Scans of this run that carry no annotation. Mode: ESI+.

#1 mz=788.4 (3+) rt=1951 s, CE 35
397.2[1]
610.2[4]
711.5[1]
717.5[100]
718.4[2]
719.3[1]
741.2[27]
768.2[1]
877.6[32]
933.0[2]
942.1[8]
977.4[9]
978.2[4]
1027.2[3]
1075.7[25]
1111.1[2]

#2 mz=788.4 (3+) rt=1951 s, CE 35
481.3[1]
610.3[4]
693.9[1]
717.7[100]
718.7[2]
741.3[30]
742.4[1]
877.4[14]
878.1[14]
933.2[2]
942.2[7]
943.0[2]
977.4[5]
978.1[9]
1027.2[3]
1075.8[19]
1076.7[5]
1111.5[2]

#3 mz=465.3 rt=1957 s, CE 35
164.0[6]
192.0[1]
209.1[29]
220.0[1]
229.2[10]
237.0[100]
447.2[2]

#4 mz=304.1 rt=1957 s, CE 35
109.0[3]
118.9[2]
121.3[3]
121.9[15]
131.9[3]
137.0[3]
145.0[5]
145.9[1]
146.9[21]
160.0[5]
164.9[47]
171.9[4]
172.9[28]
182.3[3]
183.0[18]
190.0[24]
197.0[4]
222.1[4]
240.1[2]
250.2[2]
256.0[5]
258.1[1]
268.1[27]
269.0[9]
274.1[5]
280.8[1]
286.1[100]
287.0[3]

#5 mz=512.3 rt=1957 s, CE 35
169.0[4]
215.0[37]
240.1[1]
286.1[80]
298.1[5]
310.3[1]
350.1[1]
377.3[2]
407.3[2]
431.0[1]
443.3[1]
448.1[10]
451.9[3]
462.9[1]
464.2[2]
466.3[1]
476.1[37]
484.7[2]
485.5[2]
494.3[100]
495.4[2]
503.3[2]

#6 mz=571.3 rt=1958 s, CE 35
215.1[48]
329.1[3]
339.2[7]
357.2[32]
383.2[100]
399.1[5]
429.2[1]
454.2[2]
495.3[1]
512.6[1]
535.3[2]
552.4[3]
553.4[46]

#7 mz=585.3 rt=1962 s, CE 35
169.1[2]
197.1[1]
247.1[2]
296.2[4]
311.1[3]
339.1[16]
367.1[3]
410.3[6]
413.4[1]
438.2[90]
443.2[100]
567.2[8]

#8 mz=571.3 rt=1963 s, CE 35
215.1[49]
286.1[1]
329.1[1]
339.2[6]
357.1[29]
383.2[100]
399.1[1]
454.2[2]
517.3[1]
535.5[2]
552.2[2]
553.3[46]
554.0[1]
561.6[2]

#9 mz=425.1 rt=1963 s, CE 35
262.2[1]
286.1[100]
304.0[3]
341.2[2]
371.3[2]
389.1[9]
406.4[9]
407.0[80]
408.5[1]
415.0[1]
415.9[5]

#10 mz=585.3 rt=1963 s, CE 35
169.0[1]
197.0[1]
240.0[1]
247.2[1]
296.2[3]
311.1[3]
339.1[17]
340.1[3]
367.2[2]
395.3[1]
410.2[6]
411.2[2]
413.2[1]
438.2[100]
439.2[24]
443.3[98]
444.3[23]
567.3[8]
568.3[3]

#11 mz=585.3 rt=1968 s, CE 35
169.2[1]
197.0[2]
296.2[3]
311.1[3]
339.2[15]
367.2[2]
410.2[6]
438.2[88]
443.2[100]
567.4[6]

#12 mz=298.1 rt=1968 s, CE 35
96.8[1]
135.9[100]
144.9[2]
162.9[5]
253.1[1]

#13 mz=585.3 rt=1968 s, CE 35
169.1[1]
197.1[1]
247.1[1]
268.2[1]
296.2[3]
311.2[4]
339.2[17]
340.2[2]
367.3[2]
410.3[6]
411.4[1]
438.3[95]
439.3[18]
443.3[100]
444.3[18]
567.3[6]
568.3[2]

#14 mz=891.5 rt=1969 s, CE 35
284.1[5]
337.2[15]
351.1[3]
394.1[3]
420.2[2]
422.1[16]
440.3[4]
448.2[1]
452.3[38]
466.2[2]
505.3[12]
519.4[4]
537.3[3]
562.2[2]
576.3[3]
580.2[2]
590.3[24]
608.2[51]
615.9[1]
620.3[74]
687.4[2]
691.4[25]
701.5[1]
705.5[1]
730.1[1]
748.4[2]
758.3[15]
776.3[100]
873.2[3]

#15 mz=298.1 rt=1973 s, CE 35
96.9[1]
135.9[100]
144.9[3]
163.0[6]
253.1[1]

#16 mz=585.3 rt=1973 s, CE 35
169.1[1]
197.1[2]
296.2[3]
311.1[4]
339.1[15]
367.2[2]
410.1[8]
438.3[92]
443.2[100]
567.3[8]

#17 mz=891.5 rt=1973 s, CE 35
283.6[2]
284.3[4]
309.3[3]
337.2[17]
351.1[3]
369.3[1]
394.1[3]
422.1[16]
440.2[4]
448.1[3]
452.3[48]
466.3[5]
474.3[1]
479.2[1]
505.3[10]
519.3[8]
523.4[1]
537.2[2]
562.2[3]
580.3[3]
590.2[24]
608.3[58]
616.2[1]
620.3[83]
634.4[2]
687.3[3]
691.3[30]
705.4[1]
748.3[2]
758.3[17]
776.3[100]
873.2[4]

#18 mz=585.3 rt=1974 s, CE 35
296.1[2]
311.1[3]
339.2[16]
340.1[4]
367.3[2]
410.2[6]
411.2[2]
438.2[90]
439.3[21]
443.3[100]
444.3[22]
500.9[1]
519.4[1]
567.2[7]
568.3[3]

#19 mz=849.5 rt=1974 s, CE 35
247.3[2]
290.4[2]
296.2[2]
302.5[3]
326.3[4]
403.1[4]
438.3[11]
443.4[13]
515.6[2]
518.2[3]
525.7[3]
583.6[3]
585.3[100]
648.0[7]
650.9[5]
664.0[4]
684.9[3]
691.2[3]
695.7[6]
712.6[8]
717.3[4]
730.4[3]
751.0[2]
760.2[22]
768.0[3]
769.9[3]
776.7[7]
778.2[5]
783.4[7]
795.5[3]
829.8[18]
831.2[2]
832.1[2]
838.2[6]
838.8[7]
841.8[10]

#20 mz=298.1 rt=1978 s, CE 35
96.9[2]
135.9[100]
144.9[2]
162.9[6]

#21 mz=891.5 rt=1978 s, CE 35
284.2[3]
309.2[2]
337.2[10]
350.9[1]
394.1[2]
422.1[14]
440.2[5]
448.1[2]
452.3[42]
466.3[1]
479.2[1]
505.4[12]
519.3[7]
537.2[2]
576.1[2]
580.5[3]
590.2[20]
608.3[52]
616.4[1]
620.3[77]
670.0[1]
687.5[4]
691.4[26]
705.5[1]
745.3[1]
748.4[3]
758.3[12]
776.3[100]
855.2[1]
873.4[3]

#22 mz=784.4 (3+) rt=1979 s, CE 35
338.2[4]
409.0[8]
410.1[1]
480.1[13]
481.1[1]
618.5[1]
700.1[2]
708.9[2]
764.4[2]
765.7[1]
766.4[1]
819.9[4]
829.0[2]
918.2[1]
927.2[100]
928.1[5]
946.5[1]
962.8[13]
1059.7[9]
1062.8[3]

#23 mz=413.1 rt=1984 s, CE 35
162.0[1]
213.2[2]
268.2[3]
281.0[100]
395.2[1]

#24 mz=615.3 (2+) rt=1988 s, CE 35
259.1[1]
277.1[1]
284.1[3]
302.1[5]
355.1[7]
373.1[6]
383.1[13]
401.2[17]
415.3[8]
464.8[1]
504.4[2]
541.8[4]
597.3[3]
601.4[2]
633.4[1]
682.3[2]
726.4[1]
811.4[1]
829.4[100]
830.4[6]
928.6[2]
935.6[1]
953.5[6]
1064.6[2]
1082.5[5]

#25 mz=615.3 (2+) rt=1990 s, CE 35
259.1[2]
277.1[1]
284.0[3]
302.0[5]
355.1[8]
356.2[1]
373.1[5]
383.1[13]
384.1[2]
401.1[19]
402.3[2]
415.4[8]
504.4[1]
541.7[5]
542.4[2]
597.4[2]
601.4[2]
633.4[1]
682.4[2]
811.5[2]
829.4[100]
830.5[29]
928.5[2]
929.5[1]
935.4[2]
953.5[6]
954.5[3]
999.5[1]
1064.5[2]
1065.7[1]
1082.5[5]
1083.5[2]

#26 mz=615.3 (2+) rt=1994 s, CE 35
259.2[1]
284.0[4]
302.0[5]
355.1[6]
373.2[5]
383.1[11]
401.2[15]
415.3[7]
504.4[1]
532.8[1]
541.8[5]
597.2[3]
633.4[1]
682.5[2]
811.5[1]
829.4[100]
830.4[5]
928.5[2]
935.4[2]
953.4[5]
999.5[1]
1064.4[2]
1082.5[4]

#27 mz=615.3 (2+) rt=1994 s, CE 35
259.1[3]
266.0[1]
277.1[2]
284.1[3]
302.1[4]
355.1[8]
373.2[6]
374.3[1]
383.1[13]
384.2[1]
401.1[18]
402.2[3]
415.4[9]
504.4[2]
532.8[1]
541.9[7]
597.3[3]
633.5[1]
682.5[2]
811.5[1]
829.4[100]
830.4[32]
928.5[2]
929.5[1]
935.5[1]
953.5[5]
954.6[2]
999.6[2]
1064.6[2]
1082.5[4]
1083.5[2]

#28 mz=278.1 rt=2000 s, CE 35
146.0[3]
206.0[100]
260.1[5]

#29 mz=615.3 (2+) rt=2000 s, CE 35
259.0[3]
284.0[3]
302.1[7]
355.1[7]
373.2[8]
383.1[10]
401.1[16]
415.4[6]
500.3[2]
504.4[2]
506.0[1]
515.3[2]
525.7[1]
541.8[7]
577.9[2]
579.1[1]
588.5[1]
597.4[4]
633.4[3]
654.4[1]
682.4[2]
686.2[1]
726.6[1]
808.4[1]
811.4[1]
829.5[100]
830.4[12]
928.5[3]
935.5[2]
952.8[1]
953.6[4]
954.6[2]
999.5[2]
1082.3[5]
1083.5[2]

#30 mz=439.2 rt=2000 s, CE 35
146.9[14]
198.2[2]
204.1[2]
205.0[6]
217.0[10]
218.1[12]
221.2[2]
235.2[41]
243.0[6]
257.1[4]
260.1[43]
261.2[11]
277.2[69]
297.1[1]
301.2[17]
302.2[26]
319.2[19]
323.2[4]
341.1[29]
343.2[34]
344.2[51]
349.2[5]
355.1[4]
359.2[34]
367.3[20]
373.3[4]
385.3[8]
396.1[24]
403.2[69]
404.3[32]
418.3[2]
420.0[4]
421.2[100]
422.3[32]
429.7[4]
430.4[2]

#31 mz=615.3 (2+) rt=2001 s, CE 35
231.0[1]
259.1[3]
277.1[2]
284.1[3]
301.9[8]
355.1[11]
373.1[7]
383.0[12]
401.1[18]
402.2[3]
415.3[8]
415.9[1]
467.4[2]
527.9[1]
542.0[9]
597.5[5]
598.4[2]
605.7[2]
606.7[2]
633.3[2]
682.5[2]
811.5[2]
812.5[1]
829.4[100]
830.4[36]
831.6[2]
928.4[3]
929.6[2]
953.4[5]
954.5[3]
999.2[1]
1000.2[2]
1064.6[2]
1065.5[1]
1082.5[4]
1083.6[3]

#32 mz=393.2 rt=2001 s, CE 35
133.0[7]
233.1[21]
261.0[100]
309.2[14]
339.2[1]
357.1[15]
375.1[32]
376.2[2]
383.6[1]

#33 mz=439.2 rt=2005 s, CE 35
146.9[17]
187.0[2]
198.2[5]
204.3[4]
205.1[8]
217.1[19]
218.1[15]
221.0[3]
235.1[55]
239.3[3]
243.2[3]
257.1[3]
260.1[66]
261.2[10]
277.1[88]
301.2[25]
302.2[33]
313.1[4]
318.1[2]
319.2[32]
323.1[2]
341.2[12]
343.2[43]
344.1[72]
349.3[5]
355.3[5]
359.1[14]
367.2[31]
373.3[6]
385.2[9]
396.1[13]
403.2[100]
404.2[49]
421.2[58]
422.2[52]
430.3[3]

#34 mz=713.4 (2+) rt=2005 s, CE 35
247.1[8]
409.1[9]
441.8[5]
448.2[8]
476.1[38]
477.2[7]
480.2[17]
481.3[4]
498.1[10]
516.8[13]
547.4[5]
557.3[6]
564.9[21]
575.1[30]
581.3[29]
587.4[5]
593.3[4]
600.3[8]
630.7[23]
639.9[11]
686.4[13]
695.4[4]
704.4[14]
785.4[5]
815.5[4]
833.4[28]
932.4[34]
961.5[8]
981.5[5]
1032.6[13]
1128.5[10]
1143.3[4]
1161.5[100]
1162.6[8]
1179.8[7]
1260.4[12]

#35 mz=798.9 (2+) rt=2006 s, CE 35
319.3[1]
452.1[2]
470.2[1]
512.2[2]
545.4[5]
551.3[2]
569.2[3]
611.4[1]
666.3[1]
684.2[2]
703.9[3]
713.0[100]
714.4[1]
765.4[5]
783.3[10]
814.4[19]
848.3[2]
865.9[1]
866.5[6]
884.3[9]
913.5[4]
1028.6[11]
1034.4[1]
1052.5[3]
1127.6[6]
1256.6[1]
1278.4[2]
1349.6[1]

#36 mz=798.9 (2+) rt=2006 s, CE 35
298.0[1]
397.4[1]
452.2[1]
470.2[1]
512.3[2]
545.4[6]
546.4[1]
551.4[3]
569.2[3]
611.3[2]
666.1[1]
684.3[2]
704.1[3]
713.1[100]
714.3[7]
765.3[5]
766.4[1]
783.3[10]
784.3[3]
814.4[16]
815.6[6]
848.4[2]
866.3[8]
867.4[1]
884.4[9]
885.4[2]
913.4[4]
914.5[1]
1028.4[9]
1029.6[4]
1034.4[1]
1052.4[4]
1053.6[1]
1127.5[6]
1128.7[2]
1256.6[2]

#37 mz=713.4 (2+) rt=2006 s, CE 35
247.2[18]
442.0[5]
448.2[17]
458.3[9]
476.1[46]
477.2[13]
481.2[7]
516.7[7]
547.1[7]
557.3[6]
565.0[32]
575.2[39]
576.1[9]
581.3[39]
582.0[10]
587.3[8]
600.5[18]
622.5[5]
630.9[40]
640.1[24]
686.3[19]
704.5[20]
785.4[14]
833.4[34]
834.5[11]
932.5[43]
933.4[14]
961.5[11]
1032.5[15]
1033.6[11]
1128.6[14]
1161.5[100]
1162.5[55]
1179.5[9]
1260.6[9]
1261.5[7]

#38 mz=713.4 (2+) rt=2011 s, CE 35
247.0[8]
409.1[8]
441.8[5]
448.2[9]
458.3[8]
476.1[36]
480.2[25]
481.2[5]
498.1[11]
516.7[7]
547.2[5]
557.4[7]
564.9[25]
575.2[26]
581.2[32]
587.3[4]
600.5[13]
630.8[31]
639.9[13]
686.3[18]
695.5[4]
704.3[16]
785.4[6]
815.3[4]
833.3[27]
882.4[4]
914.4[3]
932.5[31]
933.5[4]
961.6[10]
1032.4[14]
1128.5[17]
1161.5[100]
1162.5[14]
1179.6[7]
1260.5[15]

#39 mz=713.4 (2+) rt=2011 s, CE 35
247.0[13]
448.2[13]
458.2[9]
476.1[45]
477.2[5]
481.1[5]
517.0[13]
547.2[10]
557.3[7]
565.0[22]
575.2[34]
576.3[14]
581.3[29]
582.0[7]
600.6[15]
631.0[41]
640.0[18]
686.4[22]
687.3[6]
704.4[14]
785.5[9]
815.5[7]
833.3[35]
834.5[11]
882.5[5]
932.4[35]
933.5[11]
961.5[10]
1032.3[17]
1033.5[7]
1128.4[14]
1161.5[100]
1162.5[53]
1179.6[8]
1260.5[11]
1261.5[5]

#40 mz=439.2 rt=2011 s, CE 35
144.0[2]
147.0[19]
162.0[3]
180.2[2]
197.2[2]
198.1[5]
204.1[2]
205.1[12]
217.1[18]
218.1[21]
221.2[5]
224.2[2]
235.1[62]
239.2[2]
240.1[2]
257.1[5]
260.2[61]
261.2[13]
277.2[94]
301.2[28]
302.2[41]
319.2[29]
341.2[11]
343.2[49]
344.2[79]
349.2[6]
355.3[4]
359.3[11]
367.3[27]
373.2[6]
385.2[11]
396.2[7]
403.2[100]
404.3[50]
421.2[44]
422.2[41]

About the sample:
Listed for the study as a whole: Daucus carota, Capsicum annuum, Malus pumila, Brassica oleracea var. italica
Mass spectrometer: LTQ-FT (Thermo Fisher Scientific)
Run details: isolate: KDRI2022_SE62_KP009; organism: Capsicum annuum; tissue: fruit
Study: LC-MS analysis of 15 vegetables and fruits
